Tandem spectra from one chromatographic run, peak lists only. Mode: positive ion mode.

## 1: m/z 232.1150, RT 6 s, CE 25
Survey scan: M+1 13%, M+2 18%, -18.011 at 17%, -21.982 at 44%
174.1349	2.3
232.1148	100.0

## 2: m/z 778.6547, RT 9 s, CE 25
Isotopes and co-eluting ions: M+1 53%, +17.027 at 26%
475.4188	28.8
479.3699	100.0
505.3880	58.1
535.2327	26.7
686.4709	26.0

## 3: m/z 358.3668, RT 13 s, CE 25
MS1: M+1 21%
85.0915	2.3
231.1353	1.9
254.7673	2.0
301.2332	3.9
358.3665	100.0

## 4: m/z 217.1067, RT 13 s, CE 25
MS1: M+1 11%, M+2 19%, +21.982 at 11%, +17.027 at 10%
80.9483	4.7
83.0491	4.6
89.0597	4.7
111.0440	23.8
129.0543	6.1
143.0701	4.7
155.0697	44.3
173.0802	49.1
199.0948	4.6
217.1052	100.0

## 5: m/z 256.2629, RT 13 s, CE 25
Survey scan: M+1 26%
97.1006	2.7
152.1164	2.8
202.8229	3.2
231.2796	3.9
232.9273	9.0
250.9376	8.3
256.2625	100.0

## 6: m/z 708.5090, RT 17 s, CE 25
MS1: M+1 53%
234.0292	15.6
326.4023	15.3
495.2630	62.8
551.3275	100.0
575.4969	20.1
607.3947	82.3
663.4503	68.5

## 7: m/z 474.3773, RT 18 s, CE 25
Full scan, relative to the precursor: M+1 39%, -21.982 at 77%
120.9282	50.0
231.2742	73.1
313.2733	82.1
330.1628	55.3
439.3427	100.0
456.4299	61.0

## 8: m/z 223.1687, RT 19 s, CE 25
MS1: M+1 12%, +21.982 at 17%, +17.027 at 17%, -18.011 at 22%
93.0699	59.5
95.0856	81.6
97.0649	44.0
99.0439	39.3
107.0856	39.0
163.1475	46.0
177.0900	52.2
205.0841	47.5
205.1227	61.1
223.1682	100.0

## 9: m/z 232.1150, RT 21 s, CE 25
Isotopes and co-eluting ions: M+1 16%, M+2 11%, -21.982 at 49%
215.0910	2.7
229.9094	2.5
232.1144	100.0

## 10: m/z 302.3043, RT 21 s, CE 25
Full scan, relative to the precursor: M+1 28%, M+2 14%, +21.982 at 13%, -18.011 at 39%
230.8558	3.2
302.3042	100.0

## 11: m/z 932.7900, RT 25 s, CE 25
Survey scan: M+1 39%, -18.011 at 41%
102.1397	62.9
166.8312	51.2
301.2021	53.3
301.2372	100.0
326.9832	62.2
900.0887	61.5

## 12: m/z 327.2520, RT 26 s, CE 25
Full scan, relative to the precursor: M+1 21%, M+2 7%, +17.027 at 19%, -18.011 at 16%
81.0702	34.8
83.0856	28.3
89.0599	34.9
95.0858	39.0
97.1013	28.5
109.1012	35.7
217.1938	22.6
225.2201	27.6
271.2261	35.5
327.2513	100.0

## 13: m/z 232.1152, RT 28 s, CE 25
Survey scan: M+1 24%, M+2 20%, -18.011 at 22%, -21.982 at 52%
232.0900	4.6
232.1149	100.0
232.1409	3.2
232.1693	9.0

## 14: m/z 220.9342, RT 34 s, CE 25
90.9770	100.0
110.9305	5.9
161.1319	12.4
168.0343	5.3
175.1109	8.8
203.1068	6.2

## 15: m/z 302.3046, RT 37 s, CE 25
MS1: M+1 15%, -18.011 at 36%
227.8229	3.2
227.8438	5.4
302.3042	100.0

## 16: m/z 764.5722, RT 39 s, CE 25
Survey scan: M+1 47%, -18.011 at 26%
79.0596	6.7
82.0704	6.3
96.1292	7.0
102.1280	100.0
123.9569	6.4
228.0770	18.6
290.0791	6.8
301.2304	11.1
491.3713	16.4
611.4033	7.3

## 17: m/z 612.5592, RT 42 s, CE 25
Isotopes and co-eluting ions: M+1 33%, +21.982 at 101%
238.7524	23.5
301.2184	63.8
313.2726	68.6
339.2889	88.8
355.0688	29.9
357.0664	64.1
500.1258	20.6
577.5178	100.0

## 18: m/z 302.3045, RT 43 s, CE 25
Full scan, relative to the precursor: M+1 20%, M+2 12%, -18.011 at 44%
82.0363	2.7
110.9423	3.6
228.2252	2.7
235.2907	3.1
302.3041	100.0

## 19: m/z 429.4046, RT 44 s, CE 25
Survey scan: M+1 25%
301.2241	73.8
338.3408	100.0
373.7647	49.7

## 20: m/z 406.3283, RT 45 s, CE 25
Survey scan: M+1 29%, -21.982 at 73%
107.9972	16.0
110.9282	16.0
118.9802	15.8
168.0316	17.1
249.7917	18.1
360.3235	88.0
406.3267	100.0

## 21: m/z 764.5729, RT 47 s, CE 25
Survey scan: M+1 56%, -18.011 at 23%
102.1278	100.0
133.1003	6.7
300.0721	6.8
310.2353	6.9
467.3762	9.3
491.3725	17.6
575.4971	10.4

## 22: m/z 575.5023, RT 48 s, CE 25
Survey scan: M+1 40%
81.0702	22.1
83.0857	15.6
85.1012	14.2
95.0856	23.3
109.1011	13.4
123.1165	14.8
168.0323	7.8
231.2815	9.1
559.2020	7.6
575.5011	100.0

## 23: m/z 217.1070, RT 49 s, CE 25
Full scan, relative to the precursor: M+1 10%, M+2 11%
80.9482	8.9
83.0497	5.5
89.0597	5.8
101.0598	5.6
111.0442	26.7
129.0544	9.0
155.0701	51.1
173.0807	60.8
199.0966	5.9
217.1054	100.0

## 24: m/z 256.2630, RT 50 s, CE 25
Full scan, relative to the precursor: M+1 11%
80.0495	3.3
90.0434	3.2
102.0917	3.3
232.9272	5.2
250.9386	4.4
256.2628	100.0

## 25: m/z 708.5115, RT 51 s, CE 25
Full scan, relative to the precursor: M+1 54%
226.8248	41.6
301.2248	23.3
495.2633	89.9
551.3275	88.3
607.3929	100.0
663.4561	65.3

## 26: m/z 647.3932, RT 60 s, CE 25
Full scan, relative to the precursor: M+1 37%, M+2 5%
86.0968	12.8
126.0218	7.3
132.1017	32.5
319.2414	8.7
337.2516	29.9
462.2664	100.0
480.2764	21.2
498.2865	4.7

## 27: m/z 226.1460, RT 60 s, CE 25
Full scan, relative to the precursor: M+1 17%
183.0914	2.1
211.1226	46.3
226.1457	100.0

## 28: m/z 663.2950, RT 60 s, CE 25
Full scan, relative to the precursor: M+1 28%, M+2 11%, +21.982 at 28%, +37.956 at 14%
148.0035	28.3
395.2546	20.8
413.2651	27.0
484.2479	34.8
495.2650	78.4
502.2589	55.4
520.2692	57.0
538.2797	100.0
551.3276	52.8
607.3898	32.4

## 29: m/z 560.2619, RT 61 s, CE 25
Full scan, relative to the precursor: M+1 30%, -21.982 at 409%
140.0582	0.9
140.0716	0.6
560.2603	100.0

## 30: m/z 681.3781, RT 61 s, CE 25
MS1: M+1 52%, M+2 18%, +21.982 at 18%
120.0808	21.4
126.0220	7.9
166.0860	42.5
208.0629	4.1
319.2410	9.4
337.2514	30.4
462.2664	100.0
480.2772	17.9
556.2539	7.7

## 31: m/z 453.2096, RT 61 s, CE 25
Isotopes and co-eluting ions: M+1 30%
159.0271	6.4
169.9852	1.9
184.0750	0.9
185.9597	1.2
229.2074	1.2
277.1768	1.7
301.2284	1.3
322.2482	1.3
435.3321	7.1
453.2078	100.0

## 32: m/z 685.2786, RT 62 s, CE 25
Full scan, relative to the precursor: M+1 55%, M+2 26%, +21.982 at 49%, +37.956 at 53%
554.2540	5.9
560.2606	100.0

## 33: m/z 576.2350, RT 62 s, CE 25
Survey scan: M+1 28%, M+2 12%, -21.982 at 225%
86.0968	0.8
104.1072	0.5
144.0518	1.1
144.0667	0.6
184.0731	0.9
356.1620	1.5
576.2336	100.0

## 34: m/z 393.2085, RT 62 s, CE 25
86.0966	1.4
140.0678	2.0
144.8921	1.5
155.0102	3.8
169.9847	1.4
184.0929	1.5
185.9591	10.5
187.9568	3.1
375.2123	4.3
393.2125	100.0

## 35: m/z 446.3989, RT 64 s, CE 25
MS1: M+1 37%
253.1798	0.7
428.3923	1.0
446.3999	100.0

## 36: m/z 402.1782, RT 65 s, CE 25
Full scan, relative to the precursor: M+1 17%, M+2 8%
87.0443	3.3
89.0597	3.4
95.0484	3.3
121.1005	3.0
123.1169	6.6
140.0679	3.7
249.0597	3.2
300.2781	2.7
301.2286	6.6
402.1775	100.0

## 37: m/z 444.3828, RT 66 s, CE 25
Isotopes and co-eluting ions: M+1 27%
111.0915	1.6
111.1009	0.6
426.3763	0.5
444.3850	100.0

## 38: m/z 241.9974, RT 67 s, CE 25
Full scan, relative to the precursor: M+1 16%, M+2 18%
81.0695	2.7
196.1329	3.0
200.0704	5.1
214.1407	10.6
218.9759	2.6
227.1169	3.5
229.1707	4.3
241.9967	100.0

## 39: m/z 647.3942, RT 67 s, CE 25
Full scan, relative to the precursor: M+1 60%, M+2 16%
86.0970	11.3
126.0216	6.3
132.0766	4.6
132.1018	23.9
319.2415	8.0
337.2513	30.9
462.2664	100.0
480.2753	19.8

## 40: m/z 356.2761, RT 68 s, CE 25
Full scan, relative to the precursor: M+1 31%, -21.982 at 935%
89.0599	2.5
99.0442	2.9
103.0756	2.6
147.1012	2.0
184.0733	2.5
200.2446	1.1
203.9290	1.7
213.9815	1.2
301.2233	1.9
356.2763	100.0

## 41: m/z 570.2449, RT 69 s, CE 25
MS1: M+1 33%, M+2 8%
156.0417	100.0

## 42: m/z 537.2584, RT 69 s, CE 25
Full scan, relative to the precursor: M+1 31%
119.0855	100.0
123.0552	53.3
135.0802	23.9
162.1484	29.0
184.0730	13.5
415.2102	4.0

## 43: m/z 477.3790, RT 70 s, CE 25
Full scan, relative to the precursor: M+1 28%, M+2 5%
102.1279	100.0

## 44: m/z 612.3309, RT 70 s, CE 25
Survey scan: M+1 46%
91.0546	24.2
181.1011	4.3
198.1274	100.0

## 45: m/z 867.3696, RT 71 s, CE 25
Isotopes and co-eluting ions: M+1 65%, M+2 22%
453.1664	100.0

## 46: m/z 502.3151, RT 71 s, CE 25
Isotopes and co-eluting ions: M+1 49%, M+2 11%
88.1125	100.0

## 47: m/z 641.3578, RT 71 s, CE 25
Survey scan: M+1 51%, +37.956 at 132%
184.0992	55.3
185.1069	6.9
227.1538	100.0

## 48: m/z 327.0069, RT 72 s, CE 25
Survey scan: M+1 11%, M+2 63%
88.0219	22.3
116.0529	100.0
297.9680	4.7
327.0071	48.3

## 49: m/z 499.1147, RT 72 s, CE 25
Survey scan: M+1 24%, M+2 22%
84.9116	100.0
499.1136	10.5

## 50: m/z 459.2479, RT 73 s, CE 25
119.0855	100.0
120.0889	33.2
135.0802	14.6
415.2093	4.1
442.1934	12.4
459.2429	6.6

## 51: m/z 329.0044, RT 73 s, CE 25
88.0219	23.4
116.0529	100.0
118.0487	8.8
299.9655	4.5
329.0046	53.5

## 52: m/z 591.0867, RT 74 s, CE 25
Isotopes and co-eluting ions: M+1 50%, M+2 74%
116.0529	31.0
327.0071	100.0

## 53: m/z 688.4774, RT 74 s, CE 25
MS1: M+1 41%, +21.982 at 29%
274.2733	100.0

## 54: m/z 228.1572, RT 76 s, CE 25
95.0858	4.7
175.1479	6.0
184.0991	26.2
185.1026	100.0
186.1107	8.7
213.1291	7.2
228.1549	33.3

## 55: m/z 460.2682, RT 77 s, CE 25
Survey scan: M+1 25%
119.0855	100.0
135.0803	26.0
281.1374	5.1
415.2104	9.0

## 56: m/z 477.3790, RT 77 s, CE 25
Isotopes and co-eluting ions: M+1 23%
102.1279	100.0

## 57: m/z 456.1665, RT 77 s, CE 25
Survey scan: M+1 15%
114.0376	1.1
114.0473	0.5
438.3322	0.8
456.1697	100.0

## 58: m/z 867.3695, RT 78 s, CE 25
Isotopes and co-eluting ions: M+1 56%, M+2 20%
453.1664	100.0

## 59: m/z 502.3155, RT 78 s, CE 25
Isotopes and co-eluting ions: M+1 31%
88.1124	100.0
119.0855	4.9

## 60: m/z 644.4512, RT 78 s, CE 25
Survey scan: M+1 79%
230.2474	100.0

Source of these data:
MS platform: Thermo Q Exactive Plus Orbitrap
Study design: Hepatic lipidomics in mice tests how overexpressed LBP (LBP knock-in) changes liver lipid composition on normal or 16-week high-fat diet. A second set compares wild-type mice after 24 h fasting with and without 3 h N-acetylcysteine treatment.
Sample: run type: pooled QC; method: positive mode, reversed phase C18; chromatography: Reversed phase; ACQUITY UPLC CSH C18 (100 x 2.1mm,1.7um); material: Liver
Dataset: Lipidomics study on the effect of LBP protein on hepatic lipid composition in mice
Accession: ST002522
